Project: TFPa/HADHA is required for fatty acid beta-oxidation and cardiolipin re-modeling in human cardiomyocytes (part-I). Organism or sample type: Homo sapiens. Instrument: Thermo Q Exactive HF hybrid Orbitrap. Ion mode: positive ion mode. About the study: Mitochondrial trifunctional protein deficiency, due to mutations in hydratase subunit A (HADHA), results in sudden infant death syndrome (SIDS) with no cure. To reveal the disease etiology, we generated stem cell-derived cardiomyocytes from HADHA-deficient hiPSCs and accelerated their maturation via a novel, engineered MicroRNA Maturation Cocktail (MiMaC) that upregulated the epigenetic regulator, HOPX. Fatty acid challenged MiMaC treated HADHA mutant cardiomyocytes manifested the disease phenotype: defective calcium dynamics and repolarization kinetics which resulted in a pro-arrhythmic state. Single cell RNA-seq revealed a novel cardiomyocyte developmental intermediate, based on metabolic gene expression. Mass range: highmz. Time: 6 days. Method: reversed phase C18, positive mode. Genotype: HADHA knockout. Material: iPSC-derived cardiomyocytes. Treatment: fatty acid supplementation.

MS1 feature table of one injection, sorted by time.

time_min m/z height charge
9.30 1598.3918 4.7e4 -
9.30 1558.9183 4.5e4 -
9.30 1570.4194 4.2e4 -
9.30 1499.4710 3.9e4 -
9.30 1615.3844 3.9e4 1
9.30 1509.9706 3.3e5 1
9.30 1589.9094 1.5e5 1
9.30 1590.4085 1.2e5 2
9.30 1632.8946 7.6e4 -
9.30 1579.4089 7.2e4 -
9.30 1595.3846 5.2e4 2
9.30 1600.9065 5.2e4 -
9.30 1568.9245 4.5e4 -
9.30 1664.8730 4.5e4 -
9.30 1550.4274 4.3e4 -
9.30 1662.3703 4.0e4 -
9.31 1559.9246 1.1e5 2
9.31 1620.8987 5.7e4 1
9.31 1635.3501 5.5e4 1
9.31 1654.8443 4.6e4 -
9.31 1413.9760 4.5e4 -
9.31 1575.4030 4.0e4 -
9.31 1665.4598 4.0e4 1
9.31 1755.7847 3.8e4 -
9.31 1520.4579 3.8e5 1
9.31 1531.4508 3.1e5 2
9.31 1601.9156 2.3e5 1
9.31 1719.8339 9.5e4 -
9.31 1574.4391 8.9e4 -
9.31 1605.8920 8.5e4 -
9.31 1530.4461 8.1e4 -
9.31 1616.9011 7.5e4 1
9.31 1566.9042 6.7e4 -
9.31 1596.8930 6.6e4 -
9.31 1602.4145 6.4e4 -
9.31 1644.8915 6.1e4 -
9.31 1545.4444 6.0e4 -
9.31 1558.4168 5.8e4 1
9.31 1607.8876 5.7e4 -
9.31 1537.4253 4.5e4 2
9.31 1624.8746 4.1e4 -
9.31 1539.4319 4.0e4 2
9.32 1619.3876 8.9e4 1
9.32 1562.4304 7.1e4 -
9.32 1691.8161 6.9e4 1
9.32 1717.8297 6.6e4 1
9.32 1529.4451 5.0e4 -
9.32 1631.3919 4.6e4 1
9.32 1696.8214 4.4e4 -
9.32 1751.7660 4.4e4 1
9.32 1677.3468 4.2e4 2
9.32 1569.4137 4.2e4 -
9.32 1565.1104 4.1e4 1
9.32 1613.8613 3.9e4 -
9.32 1661.8775 1.6e5 1
9.32 1534.4716 8.4e4 -
9.32 1694.8172 6.8e4 -
9.32 1777.7888 6.5e4 1
9.32 1598.9022 5.4e4 1
9.32 1649.8641 5.3e4 1
9.32 1542.9450 5.3e4 -
9.32 1702.8427 4.8e4 1
9.32 1655.8416 4.6e4 -
9.32 1588.4016 4.4e4 2
9.32 1572.9170 4.1e4 2
9.32 1775.7843 3.9e4 -
9.32 1541.4382 3.8e4 -
9.32 1511.4755 4.9e4 -
9.33 1604.9219 1.3e5 -
9.33 1659.8722 1.2e5 1
9.33 1544.4614 9.5e4 -
9.33 1538.9452 7.1e4 -
9.33 1523.4834 7.0e4 -
9.33 1631.8927 5.7e4 2
9.33 1686.8944 5.4e4 1
9.33 1653.8452 4.4e4 -
9.33 1780.7962 3.8e4 -
9.33 1720.8349 6.9e4 1
9.33 1664.8813 4.4e4 -
9.33 1656.8531 4.3e4 -
9.33 1705.8295 4.2e4 -
9.33 1661.3714 4.1e4 -
9.33 1603.4175 7.5e4 -
9.33 1629.9246 4.7e4 -
9.33 1776.7917 4.5e4 -
9.34 1439.9961 7.9e4 -
9.34 1573.9332 7.6e4 -
9.34 1655.8593 3.9e4 -
9.36 1458.0283 6.8e4 -
9.36 1628.9216 5.2e4 -
9.37 1461.9792 7.1e4 1
9.37 1548.9876 5.1e4 -
9.39 1687.9003 4.3e4 -
9.42 1521.0539 3.5e5 1
9.42 1526.0065 3.3e5 1
9.42 1505.0298 3.1e5 -
9.42 1547.9940 1.8e5 1
9.42 1569.9782 1.4e5 1
9.42 1627.9386 5.8e4 -
9.42 1507.0388 4.9e4 1
9.44 1523.0636 1.3e5 1
9.44 1628.9424 6.5e4 -
9.45 1629.9421 5.3e4 -
9.46 1445.9422 9.3e4 -
9.46 1470.9440 4.7e4 -
9.47 1398.9508 5.1e4 -
9.47 1674.3855 4.5e4 -
9.47 1467.9248 7.8e4 -
9.49 1468.9308 6.0e4 -
9.49 1471.9570 3.1e5 -
9.49 1700.4038 6.3e4 -
9.49 1397.9470 5.7e4 -
9.49 1533.9577 4.4e4 -
9.49 1545.4631 3.9e4 -
9.50 1595.8833 6.0e4 -
9.50 1592.4298 4.9e4 -
9.50 1594.3854 4.2e4 1
9.51 1484.4625 7.4e4 2
9.51 1376.9684 6.2e4 1
9.51 1802.4447 6.0e4 1
9.51 1593.8862 6.0e4 -
9.51 1622.8986 4.5e4 -
9.51 1534.4709 4.2e4 -
9.51 1401.9809 4.2e5 1
9.51 1493.9423 3.8e5 1
9.51 1419.0070 3.5e5 1
9.51 1472.9600 3.2e5 -
9.51 1496.4611 2.2e5 -
9.51 1580.9212 2.1e5 -
9.51 1506.9468 1.6e5 2
9.51 1635.8718 1.6e5 -
9.51 1551.8979 1.2e5 1
9.51 1726.4190 1.1e5 1
9.51 1753.4330 1.1e5 -
9.51 1639.8849 1.0e5 -
9.51 1446.9455 9.0e4 -
9.51 1483.9508 8.6e4 -
9.51 1694.8338 8.2e4 1
9.51 1472.4555 8.1e4 -
9.51 1530.0363 7.7e4 1
9.51 1532.4559 7.1e4 -
9.51 1646.9016 6.9e4 1
9.51 1573.8981 6.9e4 -
9.51 1556.9236 6.0e4 -
9.51 1641.8852 5.9e4 -
9.51 1504.4444 5.3e4 -
9.51 1393.9960 5.3e4 1
9.51 1753.7863 5.1e4 1
9.51 1674.8442 4.8e4 -
9.51 1493.4451 4.7e4 -
9.51 1609.8534 4.6e4 1
9.51 1828.4622 4.5e4 1
9.51 1604.3960 4.5e4 1
9.51 1568.9136 4.5e4 -
9.51 1666.3527 4.4e4 -
9.51 1557.4239 4.0e4 -
9.51 1529.9152 3.9e4 -
9.52 1535.9208 9.3e4 2
9.52 1701.4061 7.1e4 -
9.52 1482.4482 3.9e4 -
9.52 1423.9622 2.7e5 1
9.52 1494.4460 9.3e4 1
9.52 1375.9660 7.7e4 -
9.52 1547.0675 7.0e4 1
9.52 1636.3711 4.5e4 1
9.52 1675.3763 4.2e4 -
9.52 1577.9153 4.0e5 1
9.52 1485.9707 2.0e5 -
9.52 1497.4675 1.8e5 -
9.52 1636.8762 1.5e5 1
9.52 1491.9560 1.5e5 -
9.52 1516.9501 1.2e5 -
9.52 1578.4159 1.2e5 1
9.52 1486.4722 1.1e5 1
9.52 1752.4298 8.4e4 -
9.52 1607.8967 8.2e4 2
9.52 1392.9919 8.0e4 -
9.52 1587.9362 7.8e4 -
9.52 1537.4311 7.6e4 1
9.52 1548.4249 5.8e4 2
9.52 1613.8739 5.5e4 1
9.52 1564.8973 4.9e4 2
9.52 1581.4222 4.8e4 -
9.52 1561.4338 4.5e4 1
9.52 1656.8547 4.3e4 -
9.52 1633.3857 3.8e4 -
9.52 1523.4157 3.8e4 1
9.53 1541.1133 8.5e4 1
9.53 1471.2499 8.0e4 1
9.53 1454.2198 7.9e4 -
9.53 1722.8487 6.6e4 -
9.53 1546.4306 6.6e4 -
9.53 1571.8908 6.4e4 1
9.53 1653.3816 5.3e4 -
9.53 1575.4129 5.2e4 1
9.53 1422.0164 5.1e4 -
9.53 1569.9479 4.6e4 1
9.53 1583.9148 4.5e4 1
9.53 1528.9314 3.9e4 2
9.54 1498.4759 4.3e5 1
